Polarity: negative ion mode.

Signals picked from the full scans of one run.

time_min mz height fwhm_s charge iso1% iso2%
3.89 606.945 2.0e2 6 - - -
3.89 459.032 1.8e2 6 - - -
3.89 604.925 1.7e2 5 - - -
3.89 608.946 1.3e2 4 - - -
3.89 873.141 1.2e2 4 - - -
3.89 493.041 9.6e1 9 - - -
3.89 598.922 7.5e1 5 - - -
3.89 600.927 6.3e1 5 - - -
3.89 499.030 4.8e1 5 - - -
3.91 389.109 1.5e3 3 1 27 -
3.91 551.161 1.2e3 6 - - -
3.91 403.112 3.7e2 3 - - -
3.91 677.036 3.1e2 4 1 62 103
3.91 528.991 2.7e2 4 - - -
3.91 527.989 2.5e2 5 - - -
3.91 697.049 2.5e2 7 - - -
3.91 673.037 1.8e2 8 - - -
3.91 341.093 1.8e2 3 - - -
3.91 694.050 1.8e2 3 - - -
3.91 696.050 1.6e2 4 - - -
3.91 681.043 1.6e2 7 - - -
3.91 507.031 1.2e2 5 - - -
3.91 699.055 1.1e2 3 - - -
3.91 553.166 1.1e2 7 - - -
3.91 461.028 9.8e1 5 - - -
3.91 820.936 9.2e1 8 - - -
3.91 822.926 8.5e1 7 - - -
3.93 608.081 1.7e2 7 - - -
3.95 713.046 1.2e2 3 - - -
3.96 681.223 5.7e1 9 - - -
3.96 307.778 4.1e1 15 - - -
3.98 691.047 1.5e2 7 - - -
3.98 751.976 1.0e2 7 - - -
3.98 746.970 7.2e1 7 1 71 -
3.98 605.076 6.4e1 7 - - -
3.98 491.036 4.6e1 8 - - -
4.00 607.079 6.5e2 8 - - -
4.00 193.043 2.8e2 4 - - -
4.00 754.999 2.5e2 9 1 35 76
4.00 646.078 1.6e2 4 - - -
4.00 675.036 1.2e2 7 - - -
4.00 195.059 1.2e2 5 - - -
4.00 653.080 1.1e2 8 - - -
4.00 818.927 9.1e1 7 - - -
4.00 821.932 7.1e1 8 - - -
4.00 593.117 5.1e1 9 - - -
4.00 858.927 4.3e1 7 - - -
4.03 639.097 1.6e2 6 - - -
4.03 305.773 4.7e1 10 - - -
4.06 469.066 4.5e2 3 - - -
4.08 307.773 4.6e1 13 - - -
4.13 172.091 2.9e2 4 - - -
4.13 130.081 2.3e2 4 - - -
4.15 659.101 1.8e2 3 - - -
4.18 739.188 2.0e2 4 - - -
4.18 146.893 4.1e1 38 - - -
4.20 302.778 7.1e1 40 - - -
4.22 389.111 2.6e2 3 1 26 -
4.22 607.083 7.2e1 6 - - -
4.23 593.131 1.8e3 4 1 31 -
4.23 737.021 6.4e1 4 - - -
4.23 306.773 6.3e1 29 - - -
4.25 514.145 6.5e1 5 - - -
4.30 623.144 4.7e2 3 1 34 -
4.32 305.779 5.1e1 24 - - -
4.35 308.775 5.2e1 21 - - -
4.37 304.776 8.0e1 33 - - -
4.40 681.890 5.5e1 10 - - -
4.42 955.116 3.5e3 4 1 40 32
4.42 557.012 1.9e3 4 - - -
4.42 1003.039 7.7e2 5 1 70 62
4.42 1082.994 7.0e2 4 1 45 57
4.42 603.935 4.7e2 6 - - -
4.42 1000.042 4.7e2 4 - - -
4.42 1079.993 4.0e2 4 - - -
4.42 478.437 3.9e2 5 - - -
4.42 559.011 3.9e2 4 - - -
4.42 977.099 3.5e2 6 - - -
4.42 481.053 3.3e2 7 - - -
4.42 876.164 3.2e2 4 1 69 -
4.42 997.038 2.9e2 4 1 50 99
4.42 1076.989 2.7e2 5 - - -
4.42 446.369 2.5e2 6 - - -
4.42 1035.076 2.5e2 3 - - -
4.42 639.107 2.4e2 5 - - -
4.42 282.989 1.8e2 5 - - -
4.42 477.845 1.7e2 5 - - -
4.42 447.817 1.4e2 5 - - -
4.42 479.521 1.4e2 7 - - -
4.42 463.039 1.3e2 5 - - -
4.42 1971.153 1.3e2 4 - - -
4.42 482.070 1.2e2 7 - - -
4.42 1569.053 1.1e2 4 - - -
4.42 1498.088 1.1e2 4 - - -
4.42 154.048 1.0e2 4 - - -
4.42 315.007 8.4e1 4 - - -
4.42 779.997 4.9e1 5 - - -
4.44 1489.103 1.0e4 4 1 28 39
4.44 479.049 4.3e3 6 - - -
4.44 447.029 3.5e3 4 - - -
4.44 477.577 3.4e3 5 - - -
4.44 477.392 2.1e3 4 - - -
4.44 446.685 1.7e3 4 1 17 -
4.44 446.546 1.4e3 4 - - -
4.44 449.039 1.1e3 6 - - -
4.44 604.935 8.0e2 4 1 28 50
4.44 509.049 6.7e2 5 - - -
4.44 1487.091 5.9e2 4 1 74 -
4.44 1001.039 5.8e2 4 1 83 -
4.44 1114.180 5.7e2 4 - - -
4.44 478.709 5.6e2 4 - - -
4.44 622.946 5.1e2 6 - - -
4.44 1080.993 4.8e2 4 - - -
4.44 1008.028 4.4e2 6 1 46 -
4.44 598.935 4.3e2 5 1 27 79
4.44 619.947 3.6e2 4 - - -
4.44 621.946 3.1e2 5 - - -
4.44 445.025 3.0e2 6 - - -
4.44 624.947 3.0e2 4 1 25 -
4.44 1486.091 2.9e2 5 - - -
4.44 1078.988 2.7e2 4 - - -
4.44 616.950 2.7e2 6 - - -
4.44 618.948 2.6e2 6 - - -
4.44 259.005 2.4e2 4 - - -
4.44 1116.183 2.4e2 7 - - -
4.44 283.987 2.2e2 5 - - -
4.44 383.046 2.0e2 5 1 22 -
4.44 447.377 1.9e2 8 - - -
4.44 331.015 1.8e2 4 - - -
4.44 636.123 1.8e2 4 - - -
4.44 1091.001 1.7e2 4 - - -
4.44 959.119 1.5e2 4 - - -
4.44 1614.990 1.5e2 5 - - -
4.44 525.041 1.3e2 7 - - -
4.44 1462.078 1.2e2 4 - - -
4.44 1484.093 1.2e2 5 - - -
4.44 1457.132 1.1e2 4 - - -
4.44 962.125 1.0e2 5 - - -
4.44 925.094 9.8e1 4 1 49 -
4.44 223.994 9.7e1 4 - - -
4.44 416.022 8.4e1 5 - - -
4.44 461.027 7.8e1 4 - - -
4.44 684.888 6.5e1 7 - - -
4.44 1564.087 6.3e1 4 - - -
4.44 746.825 5.5e1 8 - - -
4.44 641.107 5.2e1 6 - - -
4.44 244.850 4.6e1 12 - - -
4.46 448.037 2.2e3 7 - - -
4.46 1011.035 1.6e3 7 1 46 68
4.46 1109.000 6.3e2 5 1 49 75
4.46 601.930 5.5e2 7 - - -
4.46 1015.030 3.9e2 7 1 41 29
4.46 493.047 1.7e2 5 - - -
4.46 491.038 1.3e2 4 - - -
4.46 511.050 1.3e2 7 - - -
4.46 993.073 9.3e1 4 - - -
4.46 668.871 8.1e1 5 - - -
4.46 980.088 8.0e1 6 - - -
4.46 478.312 6.4e1 8 - - -
4.46 1644.971 6.3e1 5 - - -
4.46 666.864 6.0e1 8 - - -
4.46 1236.877 5.5e1 5 - - -
4.46 665.866 5.1e1 6 - - -
4.46 1545.023 4.5e1 4 - - -
4.46 672.857 4.4e1 8 - - -
4.46 983.012 4.4e1 7 - - -
4.47 630.939 1.9e2 7 1 27 73
4.47 1114.964 1.2e2 6 1 50 -
4.47 1158.924 9.4e1 6 - - -
4.47 1155.917 9.2e1 6 - - -
4.47 400.945 6.4e1 8 - - -
4.47 1152.916 6.3e1 5 - - -
4.47 704.900 4.2e1 4 - - -
4.49 682.890 1.3e2 6 1 32 -
4.49 533.974 1.1e2 9 - - -
4.49 580.974 1.1e2 7 - - -
4.52 302.773 6.4e1 5 - - -
4.57 577.140 2.5e2 4 - - -
4.59 302.778 6.3e1 21 - - -
4.63 973.206 1.3e2 8 1 47 -
4.63 307.777 4.6e1 21 - - -
4.64 991.213 1.5e2 8 - - -
4.64 667.070 1.2e2 4 - - -
4.64 947.218 5.5e1 7 - - -
4.64 663.060 5.1e1 4 - - -
4.64 929.208 4.3e1 6 - - -
4.64 303.776 4.1e1 20 - - -
4.66 521.187 5.1e2 4 - - -
4.66 329.127 2.9e2 4 - - -
4.66 359.140 1.5e2 4 - - -
4.66 725.021 1.2e2 3 - - -
4.66 723.000 6.6e1 7 - - -
4.66 146.892 4.1e1 31 - - -
4.68 717.256 2.4e2 12 - - -
4.69 555.206 7.5e1 5 - - -
4.74 718.256 8.2e1 9 - - -
4.76 463.131 3.8e2 4 - - -
4.80 306.774 6.1e1 83 - - -
4.80 193.044 4.3e1 7 - - -
4.80 300.781 4.1e1 10 - - -
4.86 223.053 1.8e2 4 - - -
4.86 772.893 6.6e1 5 - - -
4.88 463.130 1.2e3 4 1 22 -
4.88 563.016 1.2e3 4 - - -
4.88 561.015 8.1e2 4 - - -
4.88 560.018 7.5e2 4 - - -
4.88 558.048 6.1e2 3 - - -
4.88 557.014 5.7e2 4 - - -
4.88 565.019 4.9e2 3 - - -
4.88 501.090 3.4e2 4 - - -
4.88 499.094 3.1e2 4 - - -
4.88 620.975 2.5e2 5 - - -
4.88 479.087 2.5e2 3 - - -
4.88 664.943 2.4e2 4 1 47 -
4.88 668.967 2.3e2 4 - - -
4.88 622.971 1.9e2 3 - - -
4.88 661.945 1.5e2 4 - - -
4.88 663.945 1.5e2 6 - - -
4.88 686.894 1.5e2 4 - - -
4.88 687.892 1.5e2 4 - - -
4.88 547.131 1.5e2 4 - - -
4.88 684.893 1.4e2 4 - - -
4.88 764.851 1.1e2 8 - - -
4.88 517.055 1.1e2 3 - - -
4.88 624.966 9.8e1 4 - - -
4.88 1018.064 8.8e1 5 - - -
4.88 682.893 6.7e1 6 - - -
4.88 691.907 6.6e1 4 - - -
4.88 618.964 5.4e1 6 - - -
4.90 768.879 1.3e2 4 - - -
4.97 982.107 4.2e1 8 - - -
4.98 857.227 1.4e3 7 1 43 15
4.98 913.146 1.8e2 8 1 39 49
4.98 985.111 7.4e1 7 - - -
4.98 860.248 7.0e1 6 - - -
4.98 983.109 5.9e1 6 1 88 -
5.00 494.063 7.8e2 4 - - -
5.00 302.774 6.0e1 7 - - -
5.00 305.775 5.2e1 22 - - -
5.02 304.779 8.3e1 26 - - -
5.02 303.775 4.2e1 16 - - -
5.07 519.172 1.1e2 4 - - -
5.07 339.113 7.4e1 3 - - -
5.07 827.210 5.2e1 8 1 66 -
5.10 416.092 2.3e2 4 - - -
5.14 302.776 6.4e1 22 - - -
5.17 533.151 1.0e2 4 - - -
5.20 775.222 7.7e2 6 1 36 -
5.20 551.160 2.8e2 7 - - -
5.20 903.102 9.0e1 5 1 47 -
5.20 901.104 7.2e1 4 - - -
5.20 801.169 5.7e1 6 - - -
5.22 789.204 2.6e2 6 1 41 18
5.22 831.143 1.2e2 4 1 44 57
5.24 878.147 4.7e1 5 - - -
5.25 462.077 1.2e3 4 - - -
5.25 478.073 4.6e2 4 - - -
5.25 480.075 9.3e1 4 - - -
5.29 308.774 6.4e1 69 - - -
5.32 951.288 3.4e2 4 1 50 22
5.32 713.210 1.6e2 4 - - -
5.32 1007.207 1.1e2 4 - - -
5.32 1009.200 6.0e1 4 - - -
5.34 498.147 3.4e2 5 - - -
5.34 301.780 4.2e1 9 - - -
5.37 699.244 1.0e2 5 - - -
5.39 713.224 3.5e2 7 1 46 -
5.39 923.273 2.6e2 9 1 43 18
5.39 924.271 1.3e2 9 1 35 -
5.41 487.146 3.7e2 4 - - -
5.41 979.192 4.1e1 10 - - -
5.42 725.185 2.5e2 5 - - -
5.42 533.148 6.4e1 8 - - -
5.42 727.195 4.9e1 8 - - -
5.46 302.778 7.1e1 15 - - -
5.48 146.894 4.5e1 34 - - -
5.49 307.775 4.6e1 28 - - -
5.51 304.776 8.2e1 43 - - -
5.54 951.292 1.9e2 5 - - -
5.54 713.215 1.3e2 5 - - -
5.54 997.304 5.4e1 4 - - -
5.56 240.858 4.7e1 14 - - -
5.59 751.276 6.1e1 8 1 32 -
5.61 775.225 1.8e2 8 1 44 19
5.63 551.159 1.5e2 4 - - -
5.63 831.140 5.4e1 5 - - -
5.63 303.775 4.9e1 34 - - -
5.66 300.777 4.0e1 22 - - -
5.68 492.087 6.4e1 9 - - -
5.70 508.083 1.1e2 6 - - -
5.73 849.159 6.4e1 5 - - -
5.73 146.893 4.9e1 95 - - -
5.75 305.774 6.1e1 111 - - -
5.75 303.780 4.3e1 15 - - -
5.90 305.777 5.3e1 16 - - -
5.92 302.778 6.6e1 20 - - -
5.92 307.770 4.6e1 7 - - -
5.93 849.168 8.8e1 6 1 69 -
5.95 979.276 4.8e1 4 - - -
5.99 477.097 1.3e3 5 - - -
5.99 478.094 1.1e3 5 - - -
5.99 532.012 2.6e2 5 - - -
5.99 578.018 2.0e2 5 1 23 -
5.99 534.013 1.5e2 5 - - -
5.99 681.930 1.0e2 5 - - -
6.00 492.089 8.9e2 5 1 22 20
6.00 679.935 1.6e2 5 - - -
6.04 308.774 5.1e1 32 - - -
6.14 431.124 2.2e2 8 1 31 -
6.14 1140.973 5.9e1 7 - - -
6.14 1056.008 5.6e1 5 - - -
6.14 790.702 4.7e1 8 - - -
6.16 789.240 6.4e3 6 1 40 14
6.16 993.077 4.0e2 6 1 50 74
6.16 929.130 3.7e2 6 1 49 74
6.16 917.120 2.4e2 6 - - -
6.16 915.120 2.0e2 6 1 75 -
6.16 914.124 1.7e2 8 - - -
6.16 997.079 1.6e2 7 1 54 -
6.16 593.155 1.2e2 6 - - -
6.16 919.124 1.1e2 4 - - -
6.16 1015.097 8.1e1 6 - - -
6.16 1137.974 7.6e1 5 - - -
6.16 953.134 6.7e1 5 - - -
6.16 1138.958 6.2e1 6 - - -
6.16 1130.961 5.6e1 6 1 84 -
6.16 1064.008 5.1e1 5 - - -
6.16 949.117 5.1e1 6 - - -
6.16 867.234 5.0e1 7 1 55 -
6.16 858.212 4.9e1 5 - - -
6.16 1030.055 4.9e1 6 - - -
6.16 828.211 4.5e1 5 - - -
6.17 551.158 3.9e3 7 1 35 10
6.17 845.157 1.4e3 7 1 43 51
6.17 935.130 7.1e2 6 1 39 47
6.17 1579.492 6.7e2 5 1 80 40
6.17 389.111 6.5e2 6 1 23 6
6.17 491.141 6.1e2 6 - - -
6.17 933.129 5.6e2 6 1 76 -
6.17 932.131 4.7e2 6 - - -
6.17 891.166 3.9e2 7 1 48 62
6.17 884.158 3.2e2 5 1 61 32
6.17 431.120 2.8e2 8 1 24 -
6.17 991.056 2.4e2 9 1 64 -
6.17 825.217 2.4e2 7 1 37 47
6.17 851.198 2.3e2 6 - - -
6.17 888.154 1.9e2 6 - - -
6.17 990.057 1.9e2 7 - - -
6.17 889.159 1.8e2 6 1 45 -
6.17 989.047 1.8e2 7 - - -
6.17 988.047 1.5e2 6 - - -
6.17 1061.012 1.4e2 4 1 64 73
6.17 843.154 1.2e2 5 1 52 -
6.17 911.121 1.2e2 6 1 44 99
6.17 1059.003 1.1e2 5 1 100 -
6.17 1636.417 1.1e2 6 - - -
6.17 987.055 1.1e2 5 - - -
6.17 461.132 1.1e2 7 - - -
6.17 1057.005 9.8e1 8 1 85 -
6.17 985.058 9.8e1 8 1 74 -
6.17 1004.096 9.2e1 6 1 77 -
6.17 873.208 9.2e1 7 - - -
6.17 1725.385 9.1e1 5 1 64 -
6.17 1684.416 7.0e1 4 - - -
6.17 1097.014 6.7e1 6 - - -
6.17 1134.967 6.4e1 8 - - -
6.17 883.137 6.3e1 6 - - -
6.17 1722.390 6.2e1 4 - - -
6.17 1016.087 6.0e1 6 - - -
6.17 493.144 5.9e1 6 - - -
6.17 240.855 5.8e1 14 - - -
6.17 1002.093 4.7e1 5 - - -
6.17 1143.995 4.4e1 5 - - -
6.17 1067.032 4.1e1 6 - - -
6.19 759.229 2.1e2 8 1 45 -
6.19 939.157 7.5e1 5 - - -
6.19 907.166 6.9e1 7 1 70 -
6.19 1039.083 5.8e1 6 - - -
6.19 1136.957 5.7e1 8 - - -
6.19 945.129 5.4e1 8 - - -
6.19 963.102 4.4e1 9 - - -
6.19 195.058 4.2e1 5 - - -
6.21 521.148 1.5e2 9 - - -
6.21 815.146 5.9e1 8 - - -
6.24 306.775 6.5e1 36 - - -
6.26 302.774 5.3e1 9 - - -
6.38 884.153 1.7e2 8 1 79 -
6.38 161.888 1.0e2 308 - - -
6.38 1015.091 5.4e1 6 - - -
6.38 341.094 4.3e1 6 - - -
6.39 551.159 1.6e3 6 1 30 9
6.39 845.157 8.8e2 7 1 43 55
6.39 389.112 6.1e2 7 1 28 -
6.39 491.141 3.8e2 6 1 29 -
6.39 935.128 3.3e2 7 1 50 58
6.39 431.121 2.8e2 6 1 29 -
6.39 993.075 2.7e2 7 1 54 85
6.39 934.131 2.6e2 7 - - -
6.39 933.127 2.6e2 7 - - -
6.39 891.164 2.4e2 7 1 38 50
